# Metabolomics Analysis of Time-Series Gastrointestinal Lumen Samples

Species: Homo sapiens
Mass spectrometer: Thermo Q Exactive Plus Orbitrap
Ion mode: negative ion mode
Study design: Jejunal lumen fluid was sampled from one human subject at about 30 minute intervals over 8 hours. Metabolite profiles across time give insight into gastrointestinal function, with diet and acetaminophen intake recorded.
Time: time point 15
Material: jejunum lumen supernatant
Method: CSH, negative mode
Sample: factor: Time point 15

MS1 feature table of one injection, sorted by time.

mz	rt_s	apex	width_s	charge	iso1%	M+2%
276.9418	183	1.4e5	6	-	-	-
358.1499	183	5.1e5	4	-	-	-
234.9744	183	4.4e5	19	-	-	-
419.3179	183	4.1e5	5	-	-	-
417.3211	183	2.6e5	3	-	-	-
358.9448	183	2.6e5	3	-	-	-
202.9860	183	2.3e5	18	-	-	-
236.9702	183	2.2e5	2	-	-	-
344.1343	183	1.2e5	4	-	-	-
464.3288	184	5.6e5	3	-	-	-
491.3576	184	5.4e5	4	-	-	-
304.2085	184	2.1e5	2	-	-	-
212.1025	184	1.2e5	6	-	-	-
449.3105	184	4.4e5	4	1	21	-
298.1288	184	1.9e5	3	-	-	-
474.8522	184	1.0e5	7	-	-	-
429.3207	184	2.5e5	2	-	-	-
336.9087	184	1.9e5	5	-	-	-
116.0238	184	9.4e4	6	-	-	-
176.9478	185	3.1e5	8	-	-	-
439.2822	185	2.8e5	4	-	-	-
156.9419	185	2.5e5	7	-	-	-
212.0516	185	2.3e5	7	-	-	-
226.0896	185	1.5e5	10	-	-	-
470.2663	185	1.5e5	2	-	-	-
482.3310	185	1.4e5	3	-	-	-
212.0924	186	3.5e5	12	-	-	-
414.8858	186	1.9e5	6	-	-	-
173.9560	186	3.2e5	7	1	16	-
369.2998	186	2.2e5	3	-	-	-
210.0583	186	1.9e5	19	-	-	-
212.0993	186	1.7e5	6	-	-	-
213.0206	186	1.4e5	12	-	-	-
209.9332	186	1.3e5	5	-	-	-
370.8675	186	1.1e5	5	-	-	-
280.2351	186	1.1e5	4	-	-	-
215.0086	186	1.0e5	4	-	-	-
212.0583	187	7.4e5	35	-	-	-
210.9303	187	6.3e5	5	-	-	-
945.4840	187	3.0e5	2	-	-	-
391.2641	187	2.6e5	3	-	-	-
310.9010	187	2.5e5	6	-	-	-
220.0189	187	2.0e5	12	-	-	-
212.0473	187	1.8e5	10	-	-	-
292.9449	187	1.5e5	5	-	-	-
232.9782	187	3.1e5	6	-	-	-
159.9740	187	1.4e5	5	-	-	-
364.8880	187	1.0e5	3	-	-	-
142.9773	187	1.0e5	5	-	-	-
469.2105	187	9.4e4	3	-	-	-
286.9108	188	6.6e5	5	-	-	-
234.9196	188	3.4e5	5	-	-	-
292.8904	188	3.0e5	5	-	-	-
233.9229	188	2.1e5	5	-	-	-
409.2435	188	1.6e5	5	-	-	-
156.9958	188	1.1e5	6	-	-	-
399.3465	188	1.0e5	3	-	-	-
288.9077	188	3.4e5	5	-	-	-
287.9106	188	1.4e5	2	-	-	-
268.9003	188	1.1e5	4	-	-	-
445.2200	189	3.7e5	5	1	30	45
758.5021	189	3.3e5	2	1	44	-
383.3517	189	1.8e5	2	-	-	-
201.0242	189	1.0e5	3	-	-	-
334.1054	189	1.0e5	5	-	-	-
335.0764	189	9.3e4	5	-	-	-
381.2273	189	9.7e5	3	1	27	-
429.3205	189	3.9e5	3	1	26	-
215.0034	189	3.4e5	6	-	-	-
116.9709	189	1.4e5	5	-	-	-
209.0033	189	1.2e5	2	-	-	-
427.2331	190	5.1e5	4	-	-	-
212.9262	190	3.4e5	7	-	-	-
211.2260	190	2.8e5	2	-	-	-
223.0189	190	2.1e5	2	-	-	-
373.3130	190	1.3e5	1	-	-	-
199.1692	190	1.1e5	6	-	-	-
449.3109	190	5.2e5	4	1	26	-
491.3574	190	4.9e5	2	1	45	-
378.2746	190	4.7e5	2	-	-	-
143.1061	190	2.4e5	5	-	-	-
135.0343	190	2.4e5	15	-	-	-
417.3212	190	2.3e5	5	-	-	-
316.1028	190	2.2e5	2	-	-	-
213.1321	190	1.3e5	6	-	-	-
358.1498	191	4.9e5	5	-	-	-
114.3287	191	4.3e5	2	-	-	-
293.1749	191	8.5e5	4	-	-	-
140.9997	191	8.5e5	38	-	-	-
139.0054	191	6.9e5	4	-	-	-
459.2239	191	6.7e5	4	-	-	-
458.2306	191	4.1e5	4	-	-	-
347.2754	192	2.8e5	3	-	-	-
341.2216	192	8.7e5	4	-	-	-
304.2115	193	6.9e5	3	-	-	-
729.6237	193	6.6e5	3	-	-	-
582.3994	193	2.9e5	3	-	-	-
493.3364	193	2.5e5	3	-	-	-
687.5764	193	7.2e5	3	-	-	-
725.5739	193	3.0e5	3	-	-	-
753.5202	193	2.0e5	3	-	-	-
118.0282	193	1.6e5	3	-	-	-
403.3051	194	9.3e5	3	1	24	-
395.2731	194	6.1e5	3	-	-	-
299.0052	195	1.6e5	4	-	-	-
441.2792	195	1.1e5	2	-	-	-
760.5171	196	6.5e5	2	1	49	-
465.2973	196	2.5e5	2	-	-	-
155.9453	196	2.4e5	32	-	-	-
489.3418	196	2.1e5	2	-	-	-
469.2098	196	1.1e5	2	-	-	-
336.9087	196	1.0e5	2	-	-	-
762.5331	196	6.7e5	2	1	44	-
212.0517	196	2.5e5	3	-	-	-
332.2693	196	2.4e5	5	-	-	-
212.9263	196	2.2e5	4	-	-	-
211.2259	196	2.0e5	4	-	-	-
414.8855	196	9.2e4	2	-	-	-
137.0259	196	3.7e5	8	-	-	-
199.1692	196	1.3e5	3	-	-	-
409.2572	197	4.2e5	3	-	-	-
213.1331	197	1.6e5	9	-	-	-
213.0188	197	1.6e5	15	-	-	-
619.5654	197	8.1e5	2	1	41	-
473.2845	197	7.2e5	3	-	-	-
494.3292	197	5.1e5	3	1	37	-
345.2553	197	3.5e5	2	-	-	-
355.2844	197	3.4e5	2	-	-	-
755.6396	197	3.3e5	2	-	-	-
467.2675	197	2.9e5	2	-	-	-
459.2693	197	2.9e5	3	-	-	-
135.0343	197	2.5e5	4	-	-	-
393.2611	197	2.3e5	2	-	-	-
394.2619	197	2.2e5	4	-	-	-
370.2428	198	2.3e5	6	-	-	-
389.2895	198	9.9e4	8	-	-	-
710.5340	198	6.0e5	2	1	47	-
443.3364	198	4.2e5	2	-	-	-
712.5492	198	4.0e5	2	1	43	-
419.2923	198	2.6e5	2	-	-	-
393.2933	198	2.5e5	11	-	-	-
403.3051	199	9.3e5	3	1	29	-
298.1290	199	1.5e5	4	-	-	-
156.9958	199	1.3e5	6	-	-	-
297.1524	199	1.2e5	5	-	-	-
483.3263	199	1.4e5	7	-	-	-
212.0143	200	9.2e5	6	-	-	-
210.9303	200	5.4e5	97	-	-	-
254.9599	200	2.7e5	18	-	-	-
314.9266	200	2.6e5	33	-	-	-
202.9861	200	2.3e5	20	-	-	-
374.8933	200	1.5e5	10	-	-	-
381.0081	200	1.0e5	13	-	-	-
232.9782	200	2.7e5	55	-	-	-
220.0189	200	1.8e5	4	-	-	-
396.9293	200	1.9e5	13	-	-	-
447.2171	200	1.9e5	9	-	-	-
212.0992	200	1.7e5	20	-	-	-
227.2006	200	1.2e5	28	-	-	-
156.9418	201	2.5e5	32	-	-	-
215.0033	201	4.0e5	99	-	-	-
462.2551	201	1.8e5	2	-	-	-
148.1115	201	1.4e5	5	-	-	-
470.2669	201	9.2e4	5	-	-	-
246.9800	202	1.2e5	6	-	-	-
173.9560	202	3.5e5	71	-	-	-
373.0090	202	1.1e5	4	-	-	-
443.3363	203	7.8e5	2	1	29	-
469.2641	203	3.7e5	21	-	-	-
212.0959	203	3.1e5	18	-	-	-
419.2922	203	2.9e5	2	1	38	-
212.0461	203	1.8e5	5	-	-	-
429.3202	203	1.3e5	2	-	-	-
760.5174	203	9.3e5	2	1	57	-
393.2828	203	2.0e5	12	-	-	-
297.2790	203	2.0e5	3	-	-	-
446.2221	203	1.5e5	4	-	-	-
336.9086	203	1.3e5	8	-	-	-
305.0221	204	1.4e5	5	-	-	-
370.8673	204	1.3e5	5	-	-	-
287.9104	204	1.1e5	8	-	-	-
212.1331	204	9.6e5	4	-	-	-
736.4910	204	8.9e5	3	1	38	14
209.9332	204	1.5e5	3	-	-	-
174.9522	205	9.3e5	111	-	-	-
268.9003	205	1.4e5	5	-	-	-
418.9116	205	1.3e5	3	-	-	-
358.9450	205	1.2e5	3	-	-	-
383.3517	206	4.5e5	4	1	25	-
288.9077	206	3.4e5	27	-	-	-
766.4770	206	2.6e5	2	1	72	-
344.9294	206	9.8e4	2	-	-	-
135.0343	206	1.8e5	2	-	-	-
334.1058	206	1.1e5	4	-	-	-
215.0809	206	1.0e5	3	-	-	-
242.9846	206	9.6e4	2	-	-	-
382.9139	206	9.5e4	12	-	-	-
286.9109	207	5.8e5	29	-	-	-
710.5345	207	3.2e5	2	1	53	-
212.0481	207	2.2e5	4	-	-	-
